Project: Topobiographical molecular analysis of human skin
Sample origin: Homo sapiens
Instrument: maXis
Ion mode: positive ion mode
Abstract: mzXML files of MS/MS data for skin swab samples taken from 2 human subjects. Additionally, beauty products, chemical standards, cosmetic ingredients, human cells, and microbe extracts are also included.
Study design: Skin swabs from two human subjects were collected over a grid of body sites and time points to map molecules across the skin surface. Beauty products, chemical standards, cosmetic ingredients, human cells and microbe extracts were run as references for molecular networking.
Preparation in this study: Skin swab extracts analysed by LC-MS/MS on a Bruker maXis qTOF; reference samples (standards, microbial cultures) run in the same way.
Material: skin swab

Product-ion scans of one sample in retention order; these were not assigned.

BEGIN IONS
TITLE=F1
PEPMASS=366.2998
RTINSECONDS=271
96.874 771
105.067 600
143.006 656
145.068 713
149.044 856
177.095 685
183.009 628
196.098 685
257.140 685
265.121 628
267.089 656
276.209 628
279.112 628
323.143 742
348.252 999
349.134 685
349.208 713
350.244 656
END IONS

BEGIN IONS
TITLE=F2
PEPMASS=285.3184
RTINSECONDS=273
95.074 269
106.089 295
109.063 320
113.059 435
121.099 372
143.108 320
147.118 295
157.998 307
191.129 282
193.116 307
196.095 320
225.224 282
238.998 282
240.229 999
241.236 435
243.224 295
251.212 282
281.145 282
END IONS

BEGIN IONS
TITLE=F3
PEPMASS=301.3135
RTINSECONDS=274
91.054 64
99.080 64
105.035 56
121.101 97
143.072 56
183.103 56
185.127 67
219.111 59
223.129 70
237.181 56
240.230 999
241.235 293
261.105 70
263.149 56
269.111 70
282.216 59
284.250 64
299.180 97
END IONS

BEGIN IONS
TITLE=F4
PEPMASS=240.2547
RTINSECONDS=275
105.033 554
106.037 112
109.102 112
117.090 81
122.834 85
123.046 93
135.082 89
139.114 93
157.099 85
163.075 999
164.075 128
183.095 89
195.058 77
207.099 81
223.131 89
223.204 74
END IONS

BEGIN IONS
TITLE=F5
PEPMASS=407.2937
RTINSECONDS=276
105.034 626
121.041 567
139.016 388
139.049 492
172.991 432
185.119 328
209.115 343
236.163 328
239.081 343
239.108 388
257.041 537
269.196 447
289.139 358
315.101 418
322.671 343
387.196 403
405.221 537
405.262 999
END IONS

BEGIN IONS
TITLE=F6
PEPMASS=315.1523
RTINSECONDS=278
105.034 440
106.035 61
126.976 72
139.108 70
141.072 67
149.059 999
150.063 83
161.130 61
189.114 64
193.144 64
222.121 72
251.177 67
251.202 70
259.168 64
279.186 81
279.226 95
281.135 122
291.178 78
END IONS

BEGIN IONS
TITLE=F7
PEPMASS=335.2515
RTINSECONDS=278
105.033 912
115.057 315
149.060 597
150.065 999
178.168 282
183.136 532
189.125 282
217.079 282
224.176 272
227.136 272
235.125 337
257.165 293
270.123 261
293.139 272
313.110 261
317.209 369
322.146 272
333.210 478
END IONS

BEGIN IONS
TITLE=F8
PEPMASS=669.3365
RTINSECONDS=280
100.060 553
107.087 510
149.063 935
171.082 531
217.107 574
227.136 744
237.157 531
273.007 531
289.173 531
311.164 701
327.256 531
353.190 850
356.211 574
509.508 701
638.118 659
665.437 574
667.333 553
667.377 999
END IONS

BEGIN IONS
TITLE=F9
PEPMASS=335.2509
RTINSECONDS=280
105.033 554
119.092 277
125.983 277
149.059 999
149.094 265
150.062 843
151.062 277
173.106 289
177.063 325
183.098 349
225.115 349
239.056 277
244.087 349
251.202 277
260.174 373
279.224 289
286.131 313
333.199 626
END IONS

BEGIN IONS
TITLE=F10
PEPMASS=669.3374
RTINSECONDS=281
106.075 500
107.050 538
123.079 557
132.090 480
145.104 692
147.118 480
155.084 999
169.101 500
179.117 480
181.096 692
183.119 634
227.127 480
227.148 500
287.177 519
472.665 557
609.252 596
647.206 557
667.267 807
END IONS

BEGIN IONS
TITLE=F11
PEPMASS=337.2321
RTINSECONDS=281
97.065 153
107.085 200
125.061 160
137.095 160
163.115 220
166.128 260
190.119 160
192.142 173
209.116 226
218.171 146
274.210 180
298.103 180
301.183 246
303.233 153
305.164 153
319.220 200
335.179 293
335.221 999
END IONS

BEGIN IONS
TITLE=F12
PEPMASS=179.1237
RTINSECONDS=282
96.997 176
97.075 142
105.033 365
105.071 149
107.072 243
115.016 169
117.071 155
119.056 203
123.044 628
124.045 182
133.100 155
138.019 149
139.016 142
143.054 182
157.060 203
161.098 999
161.141 149
163.132 236
END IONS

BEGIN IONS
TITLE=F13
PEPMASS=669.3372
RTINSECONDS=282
105.039 562
109.100 562
141.072 916
154.079 562
169.100 854
170.103 729
181.101 999
227.144 541
327.256 645
333.179 541
343.159 562
352.116 583
365.147 729
391.185 583
609.261 916
610.276 729
623.472 583
667.382 812
END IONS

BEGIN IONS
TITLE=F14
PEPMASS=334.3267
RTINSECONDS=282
91.052 191
105.034 633
112.989 105
149.060 999
150.063 281
186.102 135
228.153 105
241.170 130
244.006 130
248.102 115
249.111 115
280.192 201
281.055 120
298.271 135
307.189 105
316.282 437
316.663 125
317.162 105
END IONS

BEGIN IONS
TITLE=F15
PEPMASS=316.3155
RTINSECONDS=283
105.033 62
109.102 23
149.059 177
150.064 39
197.190 66
214.216 23
250.251 131
278.249 49
280.264 999
281.267 240
282.272 25
298.274 122
299.277 21
END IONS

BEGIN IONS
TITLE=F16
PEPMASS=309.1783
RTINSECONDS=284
119.051 923
128.061 345
137.060 601
147.043 398
147.080 458
152.060 383
161.059 811
162.065 923
170.068 375
178.080 420
185.098 653
207.079 481
235.073 578
255.099 488
267.100 893
269.135 548
277.123 999
278.128 578
END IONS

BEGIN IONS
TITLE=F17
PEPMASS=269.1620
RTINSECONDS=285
108.087 201
109.101 274
113.092 193
131.109 177
133.102 177
145.099 177
153.093 209
163.079 185
178.093 226
189.161 193
195.105 209
205.032 185
207.104 226
209.125 298
217.197 177
221.085 234
223.215 266
267.159 999
END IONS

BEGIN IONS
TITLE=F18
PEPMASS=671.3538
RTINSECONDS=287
103.053 138
147.091 133
157.098 117
168.094 117
171.113 153
193.108 117
219.132 117
225.091 117
333.214 133
365.140 173
415.229 122
431.916 148
452.275 117
503.753 148
551.784 133
638.927 138
642.838 122
669.270 999
END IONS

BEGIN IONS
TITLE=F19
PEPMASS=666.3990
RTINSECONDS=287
111.043 237
119.087 175
133.101 175
143.089 265
155.069 316
173.079 316
227.143 169
322.212 152
349.192 192
352.142 158
415.221 260
443.849 181
467.226 192
527.234 209
547.231 175
649.307 999
650.309 593
663.349 186
END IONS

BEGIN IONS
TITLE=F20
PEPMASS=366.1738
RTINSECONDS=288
110.076 638
121.101 999
156.077 749
179.002 611
209.058 638
217.133 611
219.108 638
221.117 638
233.147 722
257.152 860
258.103 722
260.155 833
281.175 611
289.160 611
319.116 611
341.081 694
348.253 694
351.243 611
END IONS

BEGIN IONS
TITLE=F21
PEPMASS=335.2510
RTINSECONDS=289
105.033 260
149.058 889
149.095 173
149.130 252
150.063 999
151.092 197
165.048 173
171.064 173
206.161 213
223.095 181
250.988 189
271.137 205
274.128 197
279.236 275
290.167 197
295.185 189
315.179 181
317.210 267
END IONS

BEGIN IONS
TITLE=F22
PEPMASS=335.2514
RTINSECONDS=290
137.102 192
148.961 171
149.058 445
150.062 376
155.113 198
163.076 335
193.166 171
195.144 192
207.104 185
219.173 164
231.136 178
240.109 185
243.234 164
260.126 171
316.272 185
333.043 171
333.163 219
333.203 999
END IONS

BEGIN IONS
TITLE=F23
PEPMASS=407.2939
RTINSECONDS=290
122.042 373
123.083 388
137.091 403
160.990 403
164.081 373
185.129 373
230.103 388
275.162 403
296.104 373
303.194 373
310.130 388
313.057 388
337.102 388
339.650 373
365.143 612
371.217 537
389.241 999
390.246 522
END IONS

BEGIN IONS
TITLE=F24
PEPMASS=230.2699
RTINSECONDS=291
95.085 500
105.035 999
109.063 500
124.120 440
130.122 879
149.056 819
155.072 440
156.089 479
164.048 500
193.166 420
195.116 459
195.142 520
199.074 479
211.095 459
211.170 500
212.236 679
213.259 580
214.189 479
END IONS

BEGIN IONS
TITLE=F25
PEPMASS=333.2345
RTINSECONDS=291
91.052 82
105.033 285
143.087 49
149.059 999
149.097 49
150.061 96
153.093 58
176.009 49
181.083 49
199.136 49
204.111 56
223.064 60
223.095 60
229.214 49
270.277 54
302.679 60
315.206 56
331.183 116
END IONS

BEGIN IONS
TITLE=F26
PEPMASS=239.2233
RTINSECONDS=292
97.040 86
105.032 601
106.036 94
107.082 83
123.114 83
127.111 90
137.093 86
158.078 86
163.075 999
165.083 79
179.106 83
201.170 79
203.106 83
205.032 83
211.205 180
212.207 83
221.194 124
223.112 83
END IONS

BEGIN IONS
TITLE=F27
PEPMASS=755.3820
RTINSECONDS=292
91.055 579
102.065 500
117.072 999
137.100 500
143.096 519
169.101 619
176.114 500
195.116 999
203.109 579
320.162 519
398.220 500
555.223 519
587.283 579
587.871 519
588.720 500
618.626 500
664.714 519
753.481 659
END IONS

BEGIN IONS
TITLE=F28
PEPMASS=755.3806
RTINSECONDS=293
141.068 767
178.080 500
183.117 749
191.107 446
195.113 767
197.015 446
253.166 999
258.048 464
267.167 482
295.168 446
298.158 517
320.236 482
395.185 517
467.265 464
497.312 464
515.224 500
752.469 571
753.460 678
END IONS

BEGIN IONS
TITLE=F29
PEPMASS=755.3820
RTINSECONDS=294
133.101 571
139.072 492
141.071 603
167.087 698
171.118 428
195.115 999
211.147 508
253.161 698
265.940 492
335.157 460
365.132 428
455.208 444
470.153 444
493.254 444
515.227 746
752.406 444
753.269 523
753.435 476
END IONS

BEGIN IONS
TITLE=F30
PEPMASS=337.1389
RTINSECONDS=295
98.975 357
99.084 328
105.070 328
155.003 357
182.117 342
193.122 314
224.087 314
238.113 399
239.108 357
248.077 342
259.213 442
270.872 342
285.146 357
286.191 314
290.171 342
295.035 342
335.184 942
335.220 999
END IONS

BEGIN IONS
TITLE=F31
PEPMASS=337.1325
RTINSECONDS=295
99.080 234
105.035 245
150.070 255
160.985 224
163.074 234
167.041 255
211.092 316
253.090 255
263.127 224
264.027 255
277.172 224
289.212 357
307.186 255
317.180 234
319.227 357
321.166 347
321.262 234
335.221 999
END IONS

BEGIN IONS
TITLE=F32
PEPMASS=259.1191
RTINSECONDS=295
108.093 603
111.981 395
116.973 437
139.077 437
163.082 479
164.079 395
169.158 479
177.097 500
178.054 541
181.120 479
211.208 500
219.064 562
221.191 437
228.093 458
231.057 437
243.091 603
245.088 458
257.241 999
END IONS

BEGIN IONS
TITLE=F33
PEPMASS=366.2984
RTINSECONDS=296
105.033 73
105.071 76
132.971 76
133.107 82
135.121 79
137.130 73
161.019 73
170.076 106
212.129 103
224.138 85
243.823 73
249.111 73
269.111 73
306.026 76
348.253 999
349.259 349
350.259 176
356.217 73
END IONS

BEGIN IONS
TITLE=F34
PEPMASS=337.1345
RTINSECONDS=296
121.062 242
129.091 242
151.109 252
153.093 223
155.038 204
163.074 204
169.051 272
173.030 242
175.116 242
178.125 242
225.154 213
227.172 310
260.148 204
261.137 213
295.161 223
305.175 223
317.138 213
335.223 999
END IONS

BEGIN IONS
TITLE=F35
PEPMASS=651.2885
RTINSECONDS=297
95.083 94
128.967 94
178.088 83
221.153 105
295.082 87
307.097 130
308.105 159
335.221 90
337.104 999
338.108 285
339.109 90
365.131 97
367.232 94
409.183 108
437.187 90
515.738 105
632.295 87
649.391 105
END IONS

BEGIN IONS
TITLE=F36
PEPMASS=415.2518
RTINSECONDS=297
107.086 58
117.069 37
119.086 999
120.091 146
135.079 136
142.080 34
147.062 34
149.058 38
168.107 37
281.143 40
285.131 50
287.154 35
298.096 35
318.226 41
373.092 35
374.146 37
383.192 38
412.337 35
END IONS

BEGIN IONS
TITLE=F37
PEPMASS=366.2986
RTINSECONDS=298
105.071 166
108.077 188
114.054 196
156.109 166
179.109 188
180.848 188
191.181 166
195.136 174
210.108 232
231.213 188
298.196 210
306.244 427
316.161 196
337.182 188
348.255 999
349.256 246
364.208 304
364.239 181
END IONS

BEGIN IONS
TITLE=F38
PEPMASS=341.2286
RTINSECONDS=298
105.032 453
109.098 67
121.066 73
135.080 67
137.107 70
163.075 999
164.075 96
165.068 77
211.058 73
213.166 131
250.085 70
278.046 83
291.198 115
304.238 73
314.054 70
324.180 70
325.169 89
339.114 112
END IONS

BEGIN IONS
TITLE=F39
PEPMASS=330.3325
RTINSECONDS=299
105.034 268
106.036 65
149.060 999
149.094 65
150.062 109
155.106 133
171.099 100
177.129 68
190.086 68
251.190 65
264.263 112
275.198 102
277.221 82
292.266 79
293.212 170
294.279 913
295.282 261
312.299 123
END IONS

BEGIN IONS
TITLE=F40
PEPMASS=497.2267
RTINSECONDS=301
106.038 225
149.131 245
151.080 235
151.112 225
155.010 225
206.801 235
252.133 225
261.108 999
267.157 225
274.128 284
278.185 245
287.073 225
291.680 255
328.652 245
337.101 294
365.200 235
375.243 235
495.324 264
END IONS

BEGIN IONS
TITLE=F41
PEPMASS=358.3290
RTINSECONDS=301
89.038 73
105.034 281
130.069 70
149.090 79
155.144 73
163.076 999
165.022 67
201.159 67
238.128 79
279.228 67
282.045 70
299.223 109
310.179 70
319.195 67
321.294 70
323.211 67
335.118 67
356.284 103
END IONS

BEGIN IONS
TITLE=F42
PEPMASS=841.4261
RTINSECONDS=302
107.089 553
117.070 531
123.015 617
178.077 574
199.105 744
209.136 999
210.146 553
279.180 935
280.175 659
287.120 553
316.691 574
339.187 638
361.176 553
381.019 553
422.197 553
458.231 574
481.216 553
700.314 786
END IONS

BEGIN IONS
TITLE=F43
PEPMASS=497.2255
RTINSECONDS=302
111.084 451
158.073 431
174.093 411
199.145 470
233.078 627
237.117 451
261.108 999
279.188 411
284.042 451
289.140 490
337.098 509
378.056 431
381.186 509
382.717 509
424.764 470
445.333 451
465.898 431
477.280 451
END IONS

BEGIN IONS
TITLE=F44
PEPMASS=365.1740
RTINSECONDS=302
124.053 301
141.091 289
141.969 277
152.005 349
152.119 397
179.142 265
199.049 313
221.079 289
223.076 265
243.104 337
257.072 265
285.129 277
321.116 301
323.175 265
348.256 999
349.258 289
356.235 265
363.219 289
END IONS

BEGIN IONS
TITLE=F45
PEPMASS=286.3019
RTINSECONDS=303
97.105 50
121.097 48
125.136 54
163.145 62
167.069 60
216.087 46
223.242 56
233.186 46
233.232 46
238.250 103
239.253 46
246.148 52
250.251 179
251.256 54
252.057 52
268.264 999
269.266 234
270.271 46
END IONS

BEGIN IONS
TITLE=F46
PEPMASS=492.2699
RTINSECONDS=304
105.033 546
117.090 550
149.022 224
149.060 999
150.066 155
183.106 130
191.091 114
193.054 118
193.085 648
194.089 151
207.062 273
211.093 257
261.105 110
265.107 334
341.105 498
342.106 306
399.141 200
403.251 106
END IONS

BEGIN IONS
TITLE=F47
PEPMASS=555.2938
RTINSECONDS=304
105.035 633
107.050 433
107.085 899
117.070 999
131.086 649
145.097 450
155.108 516
161.084 466
173.138 616
174.137 600
237.019 433
254.129 433
293.209 583
306.158 633
337.117 616
495.223 566
521.331 566
537.488 483
END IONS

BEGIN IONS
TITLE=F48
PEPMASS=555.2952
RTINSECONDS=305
106.073 337
117.069 899
130.080 350
131.084 312
173.133 500
190.133 437
197.132 325
227.130 312
228.168 312
303.198 387
320.194 337
395.669 350
435.228 374
438.295 325
475.238 362
495.219 999
521.353 425
553.280 374
END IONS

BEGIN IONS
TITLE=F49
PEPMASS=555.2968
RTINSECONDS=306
105.076 316
117.068 723
119.086 473
131.089 447
159.107 329
173.135 368
179.005 329
199.111 355
259.162 592
261.106 473
275.097 368
305.216 316
321.180 355
325.201 395
337.099 684
449.653 381
465.654 342
495.215 999
END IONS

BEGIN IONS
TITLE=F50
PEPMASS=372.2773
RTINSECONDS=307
101.019 180
111.084 160
134.095 173
159.079 246
183.087 173
191.143 153
210.114 173
248.152 153
268.153 187
327.187 173
328.196 220
338.263 166
340.181 253
355.258 399
356.214 999
357.218 246
370.138 200
370.296 253
END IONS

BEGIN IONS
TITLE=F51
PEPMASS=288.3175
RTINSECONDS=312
106.084 146
123.114 150
139.077 90
158.994 80
175.116 90
185.996 84
187.026 94
187.116 80
214.084 97
235.125 80
240.267 108
241.275 94
247.132 80
259.095 87
263.036 90
270.278 999
271.285 383
278.116 94
END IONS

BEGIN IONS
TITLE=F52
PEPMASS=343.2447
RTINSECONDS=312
105.034 727
106.038 82
107.087 149
109.101 101
153.087 201
163.076 999
164.077 145
171.098 86
172.077 108
193.097 82
210.117 86
214.926 86
227.137 82
229.190 82
273.237 112
288.760 86
311.887 108
325.199 123
END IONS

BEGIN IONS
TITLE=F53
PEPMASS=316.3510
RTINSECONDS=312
95.091 60
105.035 215
123.010 60
139.114 62
149.059 999
150.063 57
159.102 60
174.960 57
179.138 67
180.193 60
209.147 57
233.217 57
247.154 85
250.104 70
279.236 85
280.242 60
281.172 62
310.691 65
END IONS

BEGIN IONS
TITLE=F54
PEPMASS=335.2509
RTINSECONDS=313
105.035 195
113.097 187
145.101 172
149.060 999
150.062 882
195.104 195
224.105 179
241.080 179
249.277 179
273.079 187
279.102 172
282.938 211
283.139 172
284.043 179
288.190 203
301.202 195
316.271 172
333.207 421
END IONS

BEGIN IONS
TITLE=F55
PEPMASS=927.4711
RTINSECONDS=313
116.063 420
117.070 703
131.087 518
143.088 420
194.107 432
195.121 456
231.128 567
247.145 765
256.964 456
305.190 555
321.931 481
508.236 543
568.263 432
627.273 691
789.991 555
923.016 999
924.000 765
925.013 678
END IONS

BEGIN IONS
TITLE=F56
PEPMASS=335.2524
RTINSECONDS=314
105.035 431
106.038 379
139.084 379
143.087 482
149.063 362
150.062 999
151.147 465
167.033 396
177.102 396
195.175 362
205.081 413
229.091 413
254.138 413
299.034 448
313.058 448
329.172 413
333.061 431
333.204 741
END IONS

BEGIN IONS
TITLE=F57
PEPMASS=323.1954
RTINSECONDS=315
117.071 42
131.084 44
148.086 41
157.065 38
165.086 55
177.089 88
179.140 38
185.103 38
230.082 39
235.162 42
259.171 100
263.053 39
283.139 38
295.134 38
307.196 51
314.125 39
321.109 999
321.203 385
END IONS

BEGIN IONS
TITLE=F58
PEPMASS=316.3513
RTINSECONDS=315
88.017 66
105.033 521
109.104 58
148.876 64
149.060 849
151.068 64
152.113 61
163.076 999
177.090 76
209.147 58
237.126 69
243.216 58
250.179 66
263.196 175
279.232 160
281.209 875
282.214 196
283.220 64
END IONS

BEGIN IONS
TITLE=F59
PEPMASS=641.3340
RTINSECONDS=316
93.067 378
105.074 378
129.068 999
131.084 681
151.080 394
157.099 651
199.150 545
200.145 363
201.128 484
241.062 348
245.076 394
297.060 363
317.191 711
337.101 590
391.248 363
582.259 409
592.935 348
639.262 439
END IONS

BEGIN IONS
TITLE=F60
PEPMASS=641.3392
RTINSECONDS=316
91.054 893
115.059 871
116.059 787
117.070 999
131.087 808
141.112 574
143.090 999
157.100 659
184.125 595
261.160 595
333.194 701
335.228 744
341.177 871
377.171 595
458.521 595
461.210 765
639.267 893
639.361 935
END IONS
